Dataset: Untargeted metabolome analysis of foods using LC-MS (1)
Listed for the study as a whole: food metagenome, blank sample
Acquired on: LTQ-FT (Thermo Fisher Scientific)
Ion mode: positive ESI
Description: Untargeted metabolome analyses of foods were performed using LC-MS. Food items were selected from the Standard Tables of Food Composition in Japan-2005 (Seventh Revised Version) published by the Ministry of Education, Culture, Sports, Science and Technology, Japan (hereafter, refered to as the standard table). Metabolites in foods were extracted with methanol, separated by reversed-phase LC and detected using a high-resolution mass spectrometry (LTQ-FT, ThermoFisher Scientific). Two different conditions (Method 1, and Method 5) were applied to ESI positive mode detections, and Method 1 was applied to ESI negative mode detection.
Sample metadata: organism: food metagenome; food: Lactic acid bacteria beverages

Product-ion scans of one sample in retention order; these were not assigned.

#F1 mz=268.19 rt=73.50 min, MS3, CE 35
212.143 ... 10000, 252.163 ... 411

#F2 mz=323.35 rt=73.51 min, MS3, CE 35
135.033 ... 1321, 144.942 ... 1498,
149.062 ... 1855, 169.032 ... 1462,
182.973 ... 1608, 195.116 ... 950,
197.166 ... 1216, 209.097 ... 917,
245.307 ... 3977, 247.170 ... 1054,
263.280 ... 1531, 281.460 ... 841,
305.287 ... 10000, 313.160 ... 1416

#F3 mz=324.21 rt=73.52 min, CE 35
212.097 ... 459, 268.172 ... 10000

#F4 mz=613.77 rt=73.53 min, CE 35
380.353 ... 1740, 413.841 ... 5605,
463.286 ... 2502, 464.479 ... 1921,
487.111 ... 1949, 488.954 ... 5107,
554.307 ... 2036, 566.643 ... 3274,
572.163 ... 4011, 578.222 ... 1432,
579.358 ... 2018, 584.489 ... 2205,
595.209 ... 9351, 596.108 ... 10000

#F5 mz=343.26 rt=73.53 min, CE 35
307.167 ... 249, 325.307 ... 10000

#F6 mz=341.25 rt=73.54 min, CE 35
147.028 ... 205, 174.822 ... 254,
197.205 ... 215, 243.306 ... 212,
283.123 ... 212, 305.208 ... 406,
313.381 ... 217, 323.293 ... 10000

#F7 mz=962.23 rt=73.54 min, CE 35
720.984 ... 10000, 892.769 ... 1683,
943.054 ... 3057, 944.273 ... 5713

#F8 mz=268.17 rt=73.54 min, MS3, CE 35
212.057 ... 10000, 252.173 ... 411

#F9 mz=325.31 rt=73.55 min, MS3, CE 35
130.719 ... 767, 137.020 ... 1087,
150.886 ... 1538, 169.133 ... 1317,
171.013 ... 1406, 211.112 ... 1543,
215.028 ... 764, 243.368 ... 798,
247.320 ... 1714, 255.175 ... 955,
259.303 ... 1299, 265.043 ... 1249,
297.225 ... 1573, 307.193 ... 10000

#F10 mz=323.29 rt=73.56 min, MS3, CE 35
128.919 ... 882, 135.073 ... 948,
169.066 ... 1062, 197.042 ... 1348,
205.216 ... 1306, 209.213 ... 827,
223.184 ... 1040, 227.339 ... 1031,
245.282 ... 1714, 247.347 ... 2150,
265.129 ... 989, 281.700 ... 1300,
287.162 ... 1168, 305.155 ... 10000

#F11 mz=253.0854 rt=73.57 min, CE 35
128.929 ... 813, 151.088 ... 10000,
152.028 ... 543, 165.036 ... 336,
167.135 ... 400, 179.149 ... 508,
182.946 ... 359, 193.932 ... 239,
197.177 ... 440, 225.205 ... 642,
235.231 ... 507, 238.161 ... 1649,
239.032 ... 249

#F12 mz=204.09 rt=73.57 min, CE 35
95.878 ... 1422, 113.961 ... 5254,
125.988 ... 5088, 126.865 ... 714,
137.966 ... 2700, 144.015 ... 10000,
144.985 ... 817, 150.149 ... 493,
156.071 ... 1120, 162.172 ... 750,
167.989 ... 9370, 173.986 ... 506,
186.015 ... 5513

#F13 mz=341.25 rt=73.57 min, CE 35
247.233 ... 605, 295.288 ... 201,
305.209 ... 496, 313.054 ... 273,
323.317 ... 10000

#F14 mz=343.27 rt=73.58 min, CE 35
307.158 ... 361, 325.310 ... 10000,
326.058 ... 213

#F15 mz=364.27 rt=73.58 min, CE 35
104.908 ... 3450, 132.987 ... 2986,
151.121 ... 1986, 161.887 ... 2433,
193.209 ... 2023, 247.062 ... 2140,
276.990 ... 3184, 305.256 ... 10000,
315.200 ... 3254, 322.784 ... 2069,
328.033 ... 2258, 329.172 ... 2467,
346.158 ... 9829, 347.149 ... 9390

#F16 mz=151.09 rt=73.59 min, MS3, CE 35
66.729 ... 7021, 106.909 ... 10000

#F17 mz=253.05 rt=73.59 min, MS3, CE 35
151.299 ... 2568, 184.947 ... 3047,
225.165 ... 10000

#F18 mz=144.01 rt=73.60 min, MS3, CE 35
125.925 ... 10000

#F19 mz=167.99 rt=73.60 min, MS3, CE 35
108.432 ... 1107, 109.912 ... 9731,
122.101 ... 861, 126.090 ... 10000,
127.166 ... 1891, 138.002 ... 9434,
149.275 ... 4058, 150.131 ... 8467

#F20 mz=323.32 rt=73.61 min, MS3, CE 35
149.249 ... 952, 169.068 ... 1106,
182.957 ... 1885, 184.991 ... 828,
195.069 ... 756, 199.099 ... 989,
211.061 ... 1929, 227.080 ... 851,
245.399 ... 1870, 247.145 ... 3359,
287.278 ... 1560, 295.184 ... 1069,
303.313 ... 939, 305.300 ... 10000

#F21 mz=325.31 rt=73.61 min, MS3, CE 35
109.137 ... 684, 143.034 ... 607,
149.224 ... 786, 152.929 ... 515,
155.028 ... 663, 169.098 ... 625,
180.909 ... 654, 183.009 ... 500,
208.708 ... 607, 211.093 ... 714,
225.241 ... 645, 247.292 ... 2480,
289.224 ... 853, 307.300 ... 10000

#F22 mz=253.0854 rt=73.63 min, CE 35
129.080 ... 1205, 133.013 ... 214,
145.140 ... 315, 150.927 ... 10000,
152.042 ... 1373, 167.209 ... 201,
169.137 ... 264, 179.012 ... 673,
185.078 ... 669, 197.095 ... 709,
211.237 ... 290, 224.991 ... 1150,
238.081 ... 1913

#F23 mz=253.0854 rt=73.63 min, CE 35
129.069 ... 169, 130.063 ... 57,
151.037 ... 1851, 152.004 ... 542,
153.134 ... 52, 179.156 ... 75,
225.022 ... 134, 226.142 ... 100,
238.134 ... 542, 239.138 ... 176,
253.087 ... 10000

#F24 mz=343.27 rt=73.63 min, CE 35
307.148 ... 349, 325.354 ... 10000

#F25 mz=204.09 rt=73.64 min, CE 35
95.908 ... 1342, 113.947 ... 4722,
126.024 ... 4832, 126.993 ... 563,
138.008 ... 2051, 143.970 ... 10000,
145.059 ... 818, 150.020 ... 784,
156.006 ... 2131, 162.065 ... 938,
168.008 ... 7974, 174.041 ... 374,
186.006 ... 4790, 187.078 ... 320

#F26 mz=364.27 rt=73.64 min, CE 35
108.919 ... 1171, 123.143 ... 1017,
161.181 ... 1614, 195.193 ... 1691,
202.977 ... 2303, 274.129 ... 1062,
275.175 ... 2085, 277.119 ... 1387,
293.143 ... 1163, 305.102 ... 3584,
328.981 ... 1887, 341.780 ... 1678,
346.208 ... 8364, 347.187 ... 10000

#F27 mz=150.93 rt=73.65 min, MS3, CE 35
107.063 ... 10000

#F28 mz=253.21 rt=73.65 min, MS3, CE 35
184.869 ... 10000

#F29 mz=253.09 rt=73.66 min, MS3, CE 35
151.067 ... 10000, 151.968 ... 1106,
157.245 ... 893, 179.030 ... 1111,
181.062 ... 684, 183.307 ... 209,
189.695 ... 248, 197.158 ... 723,
238.154 ... 1191

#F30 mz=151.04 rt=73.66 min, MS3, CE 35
63.205 ... 10000

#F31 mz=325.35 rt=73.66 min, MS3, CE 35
123.028 ... 924, 128.969 ... 1385,
136.962 ... 726, 158.902 ... 1621,
165.065 ... 1242, 185.244 ... 1628,
243.175 ... 762, 247.214 ... 2588,
254.965 ... 1317, 267.344 ... 1356,
283.494 ... 1311, 289.336 ... 712,
297.011 ... 1578, 307.376 ... 10000

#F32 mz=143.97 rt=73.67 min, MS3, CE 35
83.947 ... 355, 125.999 ... 10000

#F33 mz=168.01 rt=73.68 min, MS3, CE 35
70.846 ... 336, 107.892 ... 925,
109.957 ... 10000, 121.902 ... 4697,
125.889 ... 9829, 137.952 ... 5645,
149.938 ... 7695, 158.966 ... 490

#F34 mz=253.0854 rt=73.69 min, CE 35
102.941 ... 313, 128.973 ... 1547,
150.986 ... 10000, 152.007 ... 597,
167.120 ... 336, 169.145 ... 278,
179.209 ... 559, 181.980 ... 260,
183.112 ... 446, 197.098 ... 664,
225.059 ... 526, 235.137 ... 348,
238.112 ... 2014

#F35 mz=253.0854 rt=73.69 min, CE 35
128.941 ... 805, 130.015 ... 434,
150.995 ... 10000, 152.020 ... 1843,
167.106 ... 463, 197.084 ... 1051,
198.007 ... 423, 225.184 ... 986,
226.077 ... 370, 238.109 ... 2982,
239.103 ... 860

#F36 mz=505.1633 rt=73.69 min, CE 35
129.144 ... 330, 253.116 ... 10000,
298.840 ... 206, 316.943 ... 202,
358.304 ... 211, 415.243 ... 276,
445.270 ... 293, 459.383 ... 204,
465.288 ... 361, 468.112 ... 313,
469.163 ... 501, 473.231 ... 353,
482.591 ... 218, 487.589 ... 928

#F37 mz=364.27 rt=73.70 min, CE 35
135.050 ... 2144, 147.051 ... 1897,
203.120 ... 1483, 209.125 ... 1906,
245.114 ... 1868, 259.254 ... 2119,
277.088 ... 1937, 305.183 ... 3582,
315.106 ... 1434, 328.190 ... 2651,
329.049 ... 2178, 333.398 ... 2559,
346.183 ... 10000, 347.136 ... 2415

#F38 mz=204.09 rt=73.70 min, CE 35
95.905 ... 1025, 97.026 ... 244,
113.959 ... 4111, 126.010 ... 5137,
127.037 ... 883, 137.967 ... 2493,
143.909 ... 10000, 144.975 ... 953,
150.038 ... 854, 156.016 ... 3291,
162.060 ... 633, 167.875 ... 9868,
169.006 ... 212, 186.064 ... 3506

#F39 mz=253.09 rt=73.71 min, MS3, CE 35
210.669 ... 10000

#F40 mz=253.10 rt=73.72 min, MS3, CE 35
129.037 ... 427, 150.907 ... 10000,
179.066 ... 1638, 182.853 ... 297,
238.051 ... 1054

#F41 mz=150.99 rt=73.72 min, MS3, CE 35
106.947 ... 10000, 123.010 ... 3982

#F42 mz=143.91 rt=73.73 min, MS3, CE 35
95.960 ... 327, 126.035 ... 10000

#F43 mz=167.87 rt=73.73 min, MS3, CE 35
96.061 ... 232, 97.992 ... 732,
98.737 ... 446, 110.038 ... 3523,
125.935 ... 10000, 126.919 ... 1306,
137.942 ... 423, 149.942 ... 3940

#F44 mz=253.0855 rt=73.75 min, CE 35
103.066 ... 366, 128.939 ... 586,
129.877 ... 372, 150.955 ... 10000,
152.002 ... 771, 179.142 ... 575,
185.094 ... 554, 197.166 ... 651,
210.173 ... 281, 225.163 ... 426,
226.039 ... 290, 235.148 ... 344,
237.997 ... 1898, 239.295 ... 417

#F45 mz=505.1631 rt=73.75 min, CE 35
247.172 ... 894, 253.116 ... 10000,
321.063 ... 876, 375.300 ... 670,
385.079 ... 2559, 387.905 ... 1199,
391.475 ... 1094, 399.879 ... 1813,
415.167 ... 2118, 451.221 ... 784,
460.335 ... 1061, 485.081 ... 961,
486.803 ... 4219, 488.255 ... 1500

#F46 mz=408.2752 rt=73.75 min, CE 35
312.275 ... 1214, 323.192 ... 1947,
326.979 ... 894, 337.216 ... 977,
349.305 ... 953, 355.065 ... 2476,
359.207 ... 1121, 363.151 ... 1666,
367.199 ... 2385, 372.998 ... 2100,
379.967 ... 1278, 390.251 ... 10000,
391.267 ... 1719, 398.792 ... 878

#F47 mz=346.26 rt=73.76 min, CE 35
154.906 ... 3257, 217.094 ... 1725,
221.276 ... 1768, 223.152 ... 1788,
235.098 ... 1432, 237.126 ... 1140,
241.054 ... 1356, 275.191 ... 2815,
293.233 ... 3989, 297.227 ... 2756,
311.009 ... 2664, 315.143 ... 2125,
328.315 ... 10000, 329.279 ... 3748

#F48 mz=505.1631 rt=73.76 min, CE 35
253.107 ... 8525, 254.273 ... 8975,
278.248 ... 1537, 298.365 ... 2361,
315.082 ... 1782, 327.774 ... 1377,
362.756 ... 4268, 385.354 ... 1466,
436.265 ... 1818, 439.445 ... 2896,
455.492 ... 1294, 457.256 ... 1406,
487.307 ... 4485, 488.245 ... 10000

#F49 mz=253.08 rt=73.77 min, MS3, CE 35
103.022 ... 244, 151.039 ... 10000,
154.354 ... 479, 169.047 ... 298,
197.217 ... 440, 238.217 ... 3320

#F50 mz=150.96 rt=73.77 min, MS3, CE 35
107.196 ... 10000, 108.919 ... 4456

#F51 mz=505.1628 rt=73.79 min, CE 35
253.211 ... 10000, 343.329 ... 630,
405.090 ... 723, 408.449 ... 1357,
431.073 ... 1055, 433.176 ... 724,
437.468 ... 591, 458.870 ... 879,
469.090 ... 657, 473.185 ... 2043,
474.994 ... 913, 486.531 ... 1448,
487.409 ... 3877, 488.365 ... 1107

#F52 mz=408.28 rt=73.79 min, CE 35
171.013 ... 3369, 278.319 ... 2725,
289.146 ... 6597, 318.158 ... 3711,
330.387 ... 2583, 342.888 ... 3499,
355.217 ... 2527, 359.133 ... 7231,
362.094 ... 2927, 366.234 ... 4231,
372.448 ... 3442, 373.294 ... 2932,
390.114 ... 10000, 390.964 ... 7891

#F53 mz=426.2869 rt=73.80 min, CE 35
183.024 ... 1182, 244.836 ... 1743,
293.230 ... 1311, 312.312 ... 850,
331.345 ... 551, 332.400 ... 883,
336.291 ... 858, 359.810 ... 778,
366.132 ... 1399, 390.380 ... 763,
391.300 ... 926, 393.452 ... 738,
402.489 ... 929, 408.081 ... 10000

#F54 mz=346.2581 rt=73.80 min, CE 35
141.122 ... 650, 192.913 ... 804,
200.926 ... 879, 223.277 ... 1823,
247.904 ... 629, 251.209 ... 1042,
275.241 ... 1917, 279.310 ... 1455,
297.070 ... 1622, 310.853 ... 4114,
315.061 ... 1460, 328.097 ... 10000,
329.138 ... 3342, 337.113 ... 729

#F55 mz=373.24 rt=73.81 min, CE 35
215.149 ... 389, 278.992 ... 1469,
281.126 ... 1155, 296.210 ... 606,
309.300 ... 331, 311.124 ... 460,
327.085 ... 310, 329.372 ... 450,
337.201 ... 353, 338.355 ... 451,
341.185 ... 404, 345.709 ... 306,
355.140 ... 10000, 356.162 ... 806

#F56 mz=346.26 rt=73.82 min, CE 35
194.991 ... 2812, 196.826 ... 2183,
204.037 ... 1406, 208.999 ... 1815,
241.205 ... 2423, 251.294 ... 2078,
253.263 ... 1669, 275.298 ... 4585,
293.296 ... 7642, 297.229 ... 1744,
311.157 ... 1721, 327.740 ... 1516,
328.378 ... 10000, 329.215 ... 2900

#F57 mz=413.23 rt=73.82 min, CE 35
195.105 ... 2092, 247.961 ... 2017,
255.136 ... 2101, 256.964 ... 2891,
283.067 ... 2312, 285.280 ... 4900,
297.219 ... 1874, 299.298 ... 1909,
315.005 ... 1534, 325.278 ... 2141,
377.071 ... 1860, 393.179 ... 1492,
395.433 ... 10000, 396.354 ... 3474

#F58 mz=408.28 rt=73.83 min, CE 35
164.089 ... 1882, 170.887 ... 1909,
175.014 ... 2329, 195.102 ... 2133,
221.259 ... 2235, 273.332 ... 2773,
313.335 ... 3398, 320.180 ... 3691,
337.264 ... 2673, 341.356 ... 6406,
355.371 ... 10000, 366.346 ... 1766,
372.394 ... 3306, 390.325 ... 3389

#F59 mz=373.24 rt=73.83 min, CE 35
240.969 ... 365, 259.248 ... 453,
259.988 ... 392, 281.094 ... 1338,
282.728 ... 382, 309.155 ... 452,
312.331 ... 337, 324.144 ... 329,
327.214 ... 354, 328.380 ... 498,
337.221 ... 1342, 355.245 ... 10000,
356.082 ... 1553, 364.294 ... 1272

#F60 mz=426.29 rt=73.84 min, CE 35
239.275 ... 2837, 271.290 ... 1174,
281.264 ... 1899, 296.009 ... 1133,
338.141 ... 1801, 363.300 ... 2910,
366.237 ... 1886, 377.143 ... 5303,
380.734 ... 3103, 390.100 ... 1742,
397.044 ... 2559, 408.413 ... 10000,
409.270 ... 5962, 417.158 ... 3047

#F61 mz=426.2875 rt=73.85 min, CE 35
186.910 ... 1155, 327.954 ... 1394,
329.920 ... 1044, 332.740 ... 3206,
334.712 ... 898, 342.132 ... 1145,
354.332 ... 1791, 385.435 ... 2384,
390.262 ... 2498, 390.889 ... 1143,
395.139 ... 1003, 407.421 ... 1226,
408.134 ... 10000, 409.131 ... 2981

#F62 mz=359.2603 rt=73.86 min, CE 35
162.998 ... 202, 184.162 ... 271,
247.134 ... 480, 265.249 ... 965,
266.971 ... 211, 270.230 ... 313,
273.131 ... 273, 317.913 ... 204,
322.141 ... 290, 323.287 ... 1500,
341.241 ... 10000, 341.940 ... 398

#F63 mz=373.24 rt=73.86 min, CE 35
211.092 ... 450, 220.886 ... 429,
229.154 ... 670, 259.184 ... 486,
271.247 ... 668, 279.134 ... 985,
313.360 ... 454, 324.203 ... 568,
327.232 ... 1580, 337.241 ... 476,
354.689 ... 1371, 355.341 ... 10000,
356.163 ... 693, 364.745 ... 492

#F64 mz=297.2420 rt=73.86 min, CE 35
138.824 ... 217, 169.116 ... 231,
225.115 ... 214, 237.248 ... 352,
243.175 ... 1150, 255.078 ... 391,
261.118 ... 1357, 265.238 ... 654,
279.236 ... 10000, 288.204 ... 387,
288.810 ... 286

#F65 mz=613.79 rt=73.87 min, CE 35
277.091 ... 6748, 433.255 ... 3528,
443.091 ... 5820, 453.763 ... 8682,
483.436 ... 4695, 497.211 ... 3464,
521.240 ... 10000, 554.219 ... 2893,
561.263 ... 6543, 567.686 ... 3416,
590.394 ... 3748, 596.644 ... 7349,
597.770 ... 8223, 605.239 ... 4768

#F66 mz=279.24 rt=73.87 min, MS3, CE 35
90.973 ... 1575, 162.993 ... 1534,
177.203 ... 1493, 183.089 ... 1860,
187.293 ... 2474, 193.114 ... 3318,
193.968 ... 1903, 204.718 ... 1902,
220.285 ... 3052, 221.144 ... 3604,
223.324 ... 1454, 235.375 ... 3213,
242.981 ... 2246, 261.132 ... 10000

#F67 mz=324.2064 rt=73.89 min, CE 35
212.157 ... 305, 268.155 ... 10000

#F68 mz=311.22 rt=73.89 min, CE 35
169.058 ... 403, 197.138 ... 332,
209.165 ... 344, 211.163 ... 215,
226.961 ... 243, 231.173 ... 214,
253.044 ... 714, 264.976 ... 400,
267.194 ... 323, 275.140 ... 789,
293.199 ... 10000

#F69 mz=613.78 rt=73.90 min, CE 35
395.118 ... 6000, 401.261 ... 4891,
427.354 ... 3562, 444.371 ... 3800,
453.315 ... 4213, 470.016 ... 4193,
520.261 ... 4042, 540.867 ... 7545,
554.153 ... 5426, 555.234 ... 5277,
576.311 ... 3619, 591.219 ... 9064,
594.730 ... 8119, 595.725 ... 10000

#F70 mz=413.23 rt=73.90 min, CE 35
226.998 ... 2410, 241.072 ... 2993,
251.167 ... 2275, 265.235 ... 1577,
278.074 ... 1570, 285.229 ... 1945,
297.173 ... 1583, 319.310 ... 2510,
325.191 ... 1967, 349.187 ... 2461,
353.205 ... 1530, 366.962 ... 2352,
377.275 ... 1930, 395.332 ... 10000

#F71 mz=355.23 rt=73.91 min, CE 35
170.904 ... 262, 173.192 ... 376,
199.133 ... 340, 243.197 ... 493,
281.165 ... 340, 313.301 ... 541,
313.967 ... 2915, 337.205 ... 10000,
346.339 ... 358

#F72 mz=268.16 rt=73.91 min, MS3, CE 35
212.109 ... 10000, 252.265 ... 476

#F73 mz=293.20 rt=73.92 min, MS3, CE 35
94.959 ... 768, 96.783 ... 768,
123.129 ... 641, 149.426 ... 1219,
177.118 ... 1273, 196.952 ... 643,
200.971 ... 556, 209.015 ... 456,
211.411 ... 533, 221.312 ... 670,
235.376 ... 1949, 257.165 ... 496,
264.971 ... 2795, 275.256 ... 10000

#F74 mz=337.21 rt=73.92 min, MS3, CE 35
133.087 ... 1613, 149.227 ... 1141,
158.975 ... 836, 167.206 ... 826,
181.006 ... 2659, 211.111 ... 1591,
229.159 ... 1434, 243.143 ... 1124,
249.130 ... 1070, 253.221 ... 1002,
255.196 ... 957, 261.348 ... 3042,
309.488 ... 1318, 319.348 ... 10000

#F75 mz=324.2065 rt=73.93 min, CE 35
212.206 ... 262, 268.228 ... 10000

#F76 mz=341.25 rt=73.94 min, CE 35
245.119 ... 338, 247.276 ... 375,
305.213 ... 392, 323.272 ... 10000

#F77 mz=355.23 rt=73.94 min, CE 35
223.114 ... 405, 224.219 ... 257,
256.825 ... 417, 313.996 ... 1224,
319.058 ... 695, 331.835 ... 1198,
337.196 ... 10000

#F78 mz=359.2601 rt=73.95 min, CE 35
209.004 ... 271, 251.271 ... 1219,
265.231 ... 786, 295.681 ... 770,
301.159 ... 255, 317.887 ... 382,
320.363 ... 312, 323.222 ... 815,
341.253 ... 10000, 342.194 ... 603

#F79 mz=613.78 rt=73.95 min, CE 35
344.693 ... 1168, 544.537 ... 3850,
578.630 ... 10000, 595.111 ... 5747,
596.323 ... 7812

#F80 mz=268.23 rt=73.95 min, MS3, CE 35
212.078 ... 10000, 252.140 ... 606

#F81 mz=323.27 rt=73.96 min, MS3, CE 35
148.840 ... 1831, 151.113 ... 1656,
168.958 ... 3608, 183.032 ... 6157,
191.362 ... 4380, 205.319 ... 2256,
225.447 ... 2166, 245.090 ... 4265,
247.249 ... 4631, 281.421 ... 2465,
287.268 ... 4338, 293.082 ... 1487,
295.272 ... 7847, 305.305 ... 10000

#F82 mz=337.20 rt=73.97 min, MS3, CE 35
134.981 ... 4285, 167.195 ... 4893,
172.713 ... 10000, 183.046 ... 3379,
184.081 ... 1059, 187.048 ... 1025,
211.559 ... 1931, 255.058 ... 7148,
261.489 ... 2786, 319.576 ... 3140

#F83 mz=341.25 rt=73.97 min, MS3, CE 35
121.125 ... 1545, 153.933 ... 1948,
175.231 ... 4480, 187.268 ... 482,
251.319 ... 2155, 269.291 ... 2285,
323.151 ... 10000

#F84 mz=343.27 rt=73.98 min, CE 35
307.256 ... 274, 325.270 ... 10000

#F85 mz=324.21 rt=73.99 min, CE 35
268.208 ... 10000, 306.088 ... 223

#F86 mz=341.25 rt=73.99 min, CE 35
109.040 ... 220, 187.218 ... 462,
247.234 ... 1198, 286.956 ... 334,
292.269 ... 262, 294.861 ... 331,
299.307 ... 296, 305.185 ... 791,
323.295 ... 10000

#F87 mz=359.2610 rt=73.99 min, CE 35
251.260 ... 2020, 265.227 ... 307,
268.265 ... 221, 269.294 ... 479,
275.286 ... 219, 284.128 ... 225,
287.038 ... 573, 295.286 ... 334,
315.336 ... 665, 322.232 ... 310,
323.179 ... 1223, 337.817 ... 271,
341.262 ... 10000

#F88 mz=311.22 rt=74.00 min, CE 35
183.017 ... 200, 221.167 ... 399,
236.888 ... 417, 247.310 ... 201,
253.242 ... 719, 265.249 ... 291,
267.099 ... 291, 275.164 ... 1588,
293.175 ... 10000

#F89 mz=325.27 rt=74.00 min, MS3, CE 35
128.812 ... 573, 151.052 ... 756,
168.882 ... 695, 172.865 ... 387,
183.058 ... 905, 184.872 ... 995,
187.119 ... 499, 211.295 ... 573,
225.235 ... 587, 229.002 ... 728,
247.104 ... 3079, 279.282 ... 748,
283.386 ... 466, 307.223 ... 10000

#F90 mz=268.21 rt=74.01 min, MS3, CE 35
212.059 ... 10000, 252.251 ... 481

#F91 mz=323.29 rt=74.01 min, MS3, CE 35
114.926 ... 2046, 154.971 ... 2144,
157.078 ... 2576, 175.174 ... 1898,
183.037 ... 5220, 205.367 ... 2101,
227.258 ... 3381, 235.017 ... 2493,
245.263 ... 3120, 246.626 ... 3572,
277.292 ... 2247, 281.154 ... 3743,
287.176 ... 4607, 305.288 ... 10000
